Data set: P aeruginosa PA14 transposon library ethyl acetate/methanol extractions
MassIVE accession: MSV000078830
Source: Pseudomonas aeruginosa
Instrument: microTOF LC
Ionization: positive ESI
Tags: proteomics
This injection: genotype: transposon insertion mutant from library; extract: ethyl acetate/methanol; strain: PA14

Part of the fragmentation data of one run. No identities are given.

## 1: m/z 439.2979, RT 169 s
86.095/14
183.153/78
185.074/7
195.118/9
209.098/10
211.145/62
212.150/11
226.161/10
229.156/59
230.155/17
231.115/7
237.103/7
279.136/11
288.131/8
326.211/100
327.208/16
391.651/7
399.205/9

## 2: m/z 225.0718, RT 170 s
102.040/5
152.050/7
153.030/4
172.081/4
179.060/100
180.065/25
181.072/3
191.996/5
197.067/8
207.054/23
208.055/5
225.069/11

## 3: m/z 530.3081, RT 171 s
70.067/4
120.082/4
127.088/27
155.082/30
156.086/2
183.147/4
217.135/6
229.155/100
230.158/13
274.153/3
284.140/9
302.150/5
376.222/4
399.204/2

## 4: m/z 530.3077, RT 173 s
70.068/3
120.080/6
127.089/24
155.082/27
156.085/3
183.151/3
217.135/3
229.155/100
230.159/11
245.129/3
274.156/3
284.138/7
302.149/4

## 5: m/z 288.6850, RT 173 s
70.067/9
93.090/8
95.060/14
110.071/100
116.073/10
159.065/7
161.105/10
163.061/8
166.061/8
178.132/85
179.134/17
183.067/10
222.164/13
223.157/63
224.160/13
234.157/8
251.160/14
270.178/10

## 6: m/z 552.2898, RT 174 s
70.069/10
162.037/9
183.150/22
203.104/13
211.144/25
217.124/9
229.155/100
296.126/15
307.142/10
322.167/10
324.138/12
324.230/12
326.195/21
342.146/12
391.676/11
439.192/29
440.214/10
512.714/9

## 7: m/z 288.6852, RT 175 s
70.068/14
83.057/5
95.064/8
110.073/100
111.079/9
116.075/9
159.065/5
161.081/5
178.135/55
179.139/7
188.078/7
207.141/5
223.156/57
234.135/6
251.156/14
270.026/5
272.110/5
279.136/5

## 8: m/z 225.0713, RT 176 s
101.956/3
138.078/3
147.050/3
149.097/5
152.054/19
170.053/4
171.062/4
172.062/4
178.032/3
179.061/100
180.065/7
181.072/10
186.099/3
197.068/6
199.091/3
207.056/42
208.058/6
225.070/10

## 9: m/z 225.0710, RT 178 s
84.961/3
130.042/2
152.049/3
153.050/5
170.056/2
171.055/11
178.023/3
179.060/100
180.062/17
181.072/6
196.080/2
197.070/8
207.055/37
208.060/6

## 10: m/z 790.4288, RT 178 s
120.079/11
136.078/7
155.082/14
217.139/9
229.155/53
230.157/8
233.128/20
245.124/17
261.124/24
286.178/16
383.230/100
384.230/12
390.170/8
409.195/7
492.254/7
513.291/9
530.290/17
562.265/7

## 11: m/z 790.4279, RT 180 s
136.077/7
155.078/17
229.157/50
230.160/10
233.132/15
245.127/13
261.124/14
270.146/9
286.175/34
337.217/7
383.228/100
384.230/19
399.194/8
408.189/14
409.197/8
530.297/18
531.305/7
562.261/10

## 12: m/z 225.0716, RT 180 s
97.973/4
128.055/3
146.062/3
152.052/7
153.047/4
159.065/3
169.164/3
170.059/3
177.072/4
178.823/3
179.061/100
180.063/9
180.224/3
181.077/3
184.104/3
196.091/5
197.070/10
207.055/34

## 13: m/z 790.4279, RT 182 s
70.068/9
155.084/21
217.136/9
229.155/65
230.161/9
233.131/27
245.136/10
261.124/16
286.177/40
287.180/12
365.213/9
383.230/100
384.234/25
408.189/13
409.194/8
505.246/8
530.292/18
790.424/30

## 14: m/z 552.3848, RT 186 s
87.107/4
102.930/4
112.114/4
183.147/19
184.150/4
211.143/69
212.144/5
229.155/100
230.155/14
245.109/5
257.138/4
306.211/6
307.220/5
324.225/12
326.218/5
374.683/5
409.174/4
442.150/4

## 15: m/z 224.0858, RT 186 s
101.949/2
125.044/2
130.037/2
152.048/11
153.041/5
154.064/2
170.060/6
171.059/4
179.061/100
180.062/19
180.935/2
181.077/6
182.089/2
195.046/3
197.066/7
207.054/38
208.055/3

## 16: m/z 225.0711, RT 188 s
112.925/3
120.037/3
137.965/3
150.036/4
152.049/8
154.040/3
163.109/3
170.060/6
171.051/5
178.033/6
179.061/100
180.061/13
181.075/8
196.089/3
197.071/6
198.075/5
207.054/39
208.059/8

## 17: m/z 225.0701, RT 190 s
101.956/5
119.961/4
151.033/3
152.048/5
153.040/6
154.056/3
168.204/3
170.059/5
171.058/13
178.036/6
179.060/100
180.060/14
181.071/4
197.065/7
198.076/3
207.054/30
208.065/10
225.066/14

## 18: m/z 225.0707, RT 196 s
128.051/3
146.062/3
152.052/10
153.049/3
154.049/2
170.055/4
171.055/6
172.078/2
179.061/100
180.064/12
181.075/5
185.091/2
197.068/7
198.076/3
207.055/30
208.061/7
223.075/2
225.068/11

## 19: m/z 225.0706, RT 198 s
151.991/2
152.049/4
153.049/5
171.057/4
178.040/3
179.060/100
180.065/12
197.067/11
207.054/29
208.055/2

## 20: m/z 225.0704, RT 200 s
105.042/2
140.062/2
152.049/12
153.043/6
159.065/4
170.060/3
171.051/3
179.062/100
180.062/19
192.951/2
197.069/9
207.057/42
208.059/12
225.067/15

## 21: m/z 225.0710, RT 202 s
152.050/6
153.045/4
170.062/3
179.061/100
180.064/12
197.066/5
207.056/38
208.059/9

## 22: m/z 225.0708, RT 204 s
152.049/12
153.044/5
170.061/3
171.059/4
179.060/100
180.062/14
181.066/3
197.069/6
198.069/3
207.055/33
208.057/9

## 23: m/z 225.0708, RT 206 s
152.053/8
153.044/3
171.060/6
179.061/100
180.065/10
181.070/3
197.069/5
207.056/33
208.057/4
225.067/10

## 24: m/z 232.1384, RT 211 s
120.982/7
146.058/17
147.068/16
174.064/10
175.062/100
176.065/10
188.069/16
189.075/6
213.089/14
230.152/16

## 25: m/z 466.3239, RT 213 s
147.111/14
157.108/13
159.120/21
183.116/11
185.134/36
198.112/15
199.148/25
209.130/24
211.149/16
227.152/19
237.162/16
241.185/21
304.178/12
319.238/62
337.253/100
338.269/27
412.284/67
413.289/25

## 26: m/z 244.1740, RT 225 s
120.051/7
142.061/7
146.059/12
158.061/22
159.069/100
160.070/14
168.088/7
172.077/20
173.086/11
175.061/20
176.078/13
181.149/12
184.080/17
185.083/44
186.084/9
188.079/8
194.024/9
242.159/18

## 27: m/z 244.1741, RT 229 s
120.045/4
130.086/3
158.053/7
159.069/100
160.069/23
161.081/6
168.085/3
171.068/3
172.077/33
173.080/7
175.062/18
176.064/5
184.077/33
185.082/20
186.081/11
187.091/4
221.925/4
242.153/23

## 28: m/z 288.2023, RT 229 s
120.052/5
144.081/4
158.062/11
159.069/33
160.071/26
172.078/5
173.080/5
175.062/9
184.072/12
185.082/8
186.061/10
188.072/8
198.087/21
199.094/7
214.119/5
270.185/100
271.190/14
286.180/21

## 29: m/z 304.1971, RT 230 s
117.060/9
133.051/10
136.041/12
151.983/9
159.068/13
174.048/11
175.063/15
176.072/23
186.049/12
188.070/13
189.084/12
257.138/10
284.166/17
285.170/10
286.180/100
287.175/17
289.073/9
302.172/12

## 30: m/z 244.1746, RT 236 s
146.063/2
158.057/1
159.068/39
160.075/5
168.081/1
169.086/1
172.076/16
173.080/3
184.076/11
185.084/4
186.065/1
188.108/1
242.156/6
244.171/100

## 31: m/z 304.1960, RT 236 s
146.057/11
159.070/28
160.071/12
174.046/8
175.061/27
176.073/21
183.067/8
184.090/8
185.065/7
186.058/14
188.069/9
189.070/9
198.101/10
284.206/10
286.181/100
287.185/28
302.173/14
304.198/14

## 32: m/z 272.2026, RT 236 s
146.052/7
159.067/26
160.074/11
162.053/5
166.070/6
168.080/5
172.078/20
173.080/9
175.063/8
184.077/33
185.082/13
186.083/9
198.095/11
199.091/6
201.113/5
256.158/6
270.188/52
272.200/100

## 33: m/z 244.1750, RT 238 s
120.049/2
130.064/5
145.056/2
146.059/2
158.057/3
159.068/100
160.071/24
168.080/5
172.075/42
173.079/8
184.077/9
185.078/3
186.084/5
242.154/6

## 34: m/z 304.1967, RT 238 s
108.088/4
146.061/7
147.072/10
155.070/4
159.066/26
174.053/5
175.062/17
176.072/10
185.081/5
186.057/6
188.068/9
189.079/5
198.100/8
199.096/6
217.070/6
256.157/5
286.178/100
287.185/17

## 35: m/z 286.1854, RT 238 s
146.061/39
158.061/50
159.068/100
160.076/85
162.054/79
167.073/24
172.076/41
174.052/26
175.058/27
176.063/34
183.075/29
184.074/55
186.083/60
196.062/27
198.090/71
199.093/28
200.071/37
270.188/48

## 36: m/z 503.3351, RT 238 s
129.099/5
242.153/17
244.167/100
245.171/14
260.164/57
260.768/5
261.167/16
289.842/5
295.217/8
409.168/12
410.153/5
428.267/5

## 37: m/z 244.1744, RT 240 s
91.053/4
93.065/3
114.093/3
130.067/13
131.069/3
132.078/4
146.060/3
158.064/6
159.068/100
160.075/17
161.080/5
162.061/4
172.073/41
173.076/15
175.081/4
184.082/4
186.081/4
242.150/5

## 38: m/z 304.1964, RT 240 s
146.059/13
147.070/6
159.067/31
162.051/5
174.057/26
175.062/14
176.074/12
184.080/12
188.069/9
198.093/14
202.084/7
214.081/6
268.170/6
285.179/6
286.181/100
287.179/25
288.179/7
304.194/10

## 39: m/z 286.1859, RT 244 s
146.061/18
158.058/30
159.067/54
162.055/35
172.074/21
174.054/31
175.065/46
176.072/20
183.070/33
184.074/87
185.080/18
186.059/58
188.073/24
198.088/100
200.076/20
202.094/20
270.198/28
284.198/31

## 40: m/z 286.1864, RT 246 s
146.060/44
158.063/48
159.068/100
160.078/27
162.054/51
168.078/37
172.074/48
175.065/69
176.072/29
183.069/32
184.081/93
185.084/47
186.069/23
188.073/22
198.089/82
212.110/24
240.139/23
270.180/29

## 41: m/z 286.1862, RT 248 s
146.060/40
147.065/27
158.061/49
159.067/100
160.075/25
171.068/32
172.076/53
175.065/64
176.069/24
183.069/63
184.075/70
185.087/37
186.063/60
188.069/26
198.089/38
212.104/28
254.162/18
270.191/28

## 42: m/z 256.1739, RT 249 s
146.063/15
147.072/22
158.053/6
159.071/36
160.071/5
168.083/7
170.052/6
172.078/8
174.053/8
175.062/84
184.071/11
186.054/100
187.056/5
188.073/12
198.088/5
199.094/8
200.067/15
202.085/9

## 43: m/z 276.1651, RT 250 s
93.040/4
146.060/6
147.066/11
159.069/13
172.069/11
174.048/7
175.062/100
176.070/27
178.046/12
188.071/18
189.078/9
191.061/5
202.086/16
203.089/13
217.108/4
258.151/4
273.236/4
274.182/47

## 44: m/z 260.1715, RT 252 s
130.066/3
146.060/14
147.069/18
159.066/2
174.055/2
175.064/100
176.067/12
186.059/3
188.070/22
189.076/5
202.087/2

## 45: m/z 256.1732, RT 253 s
132.041/11
144.050/7
145.047/8
146.060/24
147.067/12
159.069/19
172.074/12
175.061/77
176.069/11
177.785/7
184.076/44
186.056/100
187.052/8
188.073/18
198.093/7
200.069/33
202.087/13
247.119/8

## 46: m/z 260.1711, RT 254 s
146.059/15
147.068/18
148.072/5
159.069/6
162.056/2
172.078/4
174.055/3
175.064/100
176.067/17
186.056/17
187.061/2
188.072/21
189.077/6
258.167/2

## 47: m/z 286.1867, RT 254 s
144.043/15
156.082/15
158.061/22
159.068/100
160.075/13
162.056/32
172.077/29
175.064/59
176.068/14
183.071/16
184.075/50
185.081/20
186.083/45
188.074/17
198.091/63
200.073/28
212.110/14
270.180/16

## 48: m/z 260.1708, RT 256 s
146.060/19
147.067/24
159.068/12
160.074/2
162.058/3
172.071/3
174.054/3
175.063/100
176.067/14
177.061/2
186.056/60
187.058/12
188.071/24
189.077/9
200.076/2
202.091/3
258.154/18

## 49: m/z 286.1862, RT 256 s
146.062/38
147.068/16
156.080/15
158.058/27
159.069/100
160.077/16
162.054/41
172.075/56
174.055/18
175.062/42
176.067/15
183.066/33
184.074/62
185.081/19
188.071/20
198.090/91
199.095/30
200.072/17

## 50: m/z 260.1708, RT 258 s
130.064/4
146.061/18
147.068/15
148.072/3
158.059/3
159.067/5
160.071/4
162.054/5
174.054/3
175.063/100
176.066/15
186.055/67
187.059/10
188.071/29
189.076/5
200.072/3
202.091/4
258.151/23

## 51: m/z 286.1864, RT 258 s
130.067/15
146.061/12
158.060/21
159.068/100
162.056/36
172.077/25
173.083/12
175.063/62
176.071/22
183.067/32
184.074/67
185.080/21
186.082/42
188.071/25
198.091/73
199.095/12
212.105/19
240.139/12

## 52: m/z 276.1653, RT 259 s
120.044/4
146.063/10
147.069/9
158.060/4
159.069/20
160.067/4
161.070/4
162.055/9
172.075/15
175.064/56
176.067/12
178.043/4
186.091/10
188.071/19
202.084/11
230.122/4
273.202/13
274.180/100

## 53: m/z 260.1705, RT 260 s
104.050/3
133.054/3
146.061/18
147.068/21
148.072/2
159.067/11
172.082/2
174.057/5
175.063/100
176.067/13
186.056/59
187.058/12
188.070/24
189.075/5
190.085/2
200.069/7
202.086/3
258.147/26

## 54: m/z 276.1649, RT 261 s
146.065/5
147.069/10
159.067/36
160.070/8
162.057/5
172.073/9
173.090/5
174.057/11
175.063/69
176.069/12
186.091/18
188.074/19
200.101/5
202.087/8
203.095/5
273.205/17
274.183/100
276.166/16

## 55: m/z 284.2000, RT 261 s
146.059/24
158.059/20
159.068/66
160.073/14
162.056/29
172.079/25
174.057/29
175.063/30
183.070/27
184.076/62
185.082/21
186.059/33
188.073/26
198.093/100
202.086/18
212.106/14
226.124/15
240.135/26

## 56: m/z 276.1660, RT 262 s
146.059/9
147.064/10
158.063/8
159.069/19
160.073/16
161.073/6
162.058/8
172.078/13
173.081/6
175.062/70
176.068/6
186.088/9
188.070/23
189.075/9
202.085/6
273.202/22
274.181/100
276.163/16

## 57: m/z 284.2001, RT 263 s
146.060/13
156.082/9
158.060/37
159.068/41
160.074/14
162.053/21
172.076/21
174.054/16
175.064/20
183.068/37
184.077/100
185.085/11
186.057/32
198.091/77
202.086/8
212.106/19
226.122/15
240.138/9

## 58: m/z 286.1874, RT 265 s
146.058/14
158.063/28
159.067/100
160.072/15
162.054/37
172.075/44
174.055/11
175.063/39
176.070/10
183.070/18
184.076/77
185.081/21
186.081/25
188.074/13
198.091/61
199.096/11
212.104/13
240.141/13

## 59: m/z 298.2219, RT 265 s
90.980/17
130.078/12
146.061/15
159.069/100
160.073/33
172.078/80
173.082/12
174.071/16
175.060/19
187.099/13
188.073/18
196.026/14
198.095/40
200.111/17
211.111/14
228.129/16
242.164/13
282.178/13

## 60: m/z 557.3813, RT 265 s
145.054/7
159.072/7
169.031/10
212.094/9
245.124/7
268.170/15
270.182/100
271.189/27
272.201/82
273.196/19
286.180/70
287.175/24
288.195/40
289.203/8
290.224/9
298.225/7
352.132/7
426.422/11

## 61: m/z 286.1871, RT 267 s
146.061/17
158.060/25
159.069/96
160.074/21
162.055/45
172.075/48
174.057/17
175.064/36
183.068/32
184.076/92
185.081/20
186.084/35
188.071/28
198.092/100
199.098/20
202.088/14
212.108/16
226.121/17

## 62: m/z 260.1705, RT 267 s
130.064/3
146.059/13
147.069/21
159.067/11
161.048/3
172.076/5
174.052/4
175.062/100
176.065/6
177.072/4
186.053/16
188.070/40
189.078/4
196.116/3
201.074/3
202.074/5
235.085/3
258.152/18

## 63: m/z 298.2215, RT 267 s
116.049/12
130.064/10
145.059/13
158.053/11
159.070/64
160.071/10
161.073/15
162.053/9
172.077/100
173.080/21
175.062/17
182.103/10
184.075/22
185.086/26
197.090/9
243.266/15
273.172/11
296.215/13

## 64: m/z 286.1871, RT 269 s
146.061/18
158.061/22
159.069/100
160.074/20
162.057/36
172.075/38
174.056/19
175.064/48
176.070/12
183.069/29
184.077/91
185.081/28
188.070/21
198.091/90
199.098/22
212.109/19
226.124/19
240.139/16

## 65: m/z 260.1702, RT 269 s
97.099/4
119.048/3
130.064/7
141.985/3
146.061/19
147.067/15
155.071/3
159.069/6
162.056/7
170.061/3
175.064/100
176.067/8
177.064/5
186.054/22
188.072/16
189.080/8
216.893/4
258.152/16

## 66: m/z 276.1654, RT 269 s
131.062/3
146.061/14
147.071/6
148.075/5
159.070/5
160.072/7
168.080/3
173.085/4
174.083/10
175.064/68
176.064/3
188.071/37
189.073/6
202.092/4
203.086/3
273.203/48
274.186/100
276.166/9

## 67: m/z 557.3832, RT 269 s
159.065/4
160.080/6
199.096/5
244.133/4
270.186/100
271.190/15
272.201/78
273.214/4
277.170/4
284.189/9
286.183/84
287.176/12
288.201/59
289.190/10
292.160/4
295.208/5
298.216/4
385.445/5

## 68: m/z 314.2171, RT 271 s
72.084/15
158.064/11
159.071/17
160.074/27
172.077/15
175.063/18
176.073/10
184.075/35
185.078/13
188.073/19
200.100/11
212.104/21
216.105/19
228.111/12
234.031/10
240.136/10
271.060/15
314.213/100

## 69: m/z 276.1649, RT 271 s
146.064/19
147.065/17
159.070/18
160.071/16
161.074/13
162.068/5
172.076/10
173.077/18
174.080/10
175.065/46
176.063/13
177.072/4
188.075/11
202.093/5
221.119/3
240.768/4
273.204/100
274.196/94

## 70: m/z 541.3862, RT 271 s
184.084/2
185.084/6
270.186/100
271.188/36
272.200/99
273.202/12

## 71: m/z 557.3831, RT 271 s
162.053/6
173.087/4
185.083/6
199.091/3
252.844/3
270.184/100
270.947/3
271.186/13
272.201/65
273.209/15
284.203/25
285.189/4
286.184/41
287.183/19
288.195/46
295.218/3
521.659/3
528.055/3

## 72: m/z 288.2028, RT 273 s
146.061/13
147.067/10
158.060/15
159.068/100
160.071/14
162.055/27
172.075/28
173.083/9
175.063/44
176.069/13
183.068/13
184.075/38
185.082/11
186.086/36
188.071/18
198.090/35
199.094/9
286.181/61

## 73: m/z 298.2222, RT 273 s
159.068/100
160.073/20
162.056/7
172.075/87
173.079/34
175.060/13
183.067/12
184.067/9
185.080/9
186.091/10
187.100/14
198.090/15
210.094/14
211.096/8
212.102/8
224.112/10
228.133/11
296.199/43

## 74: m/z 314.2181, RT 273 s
79.058/11
130.064/9
159.066/100
160.076/15
162.054/23
171.057/9
172.075/16
174.941/9
175.062/12
184.076/40
185.085/19
186.088/12
212.108/13
216.092/10
225.044/14
242.119/10
244.820/11
312.189/13
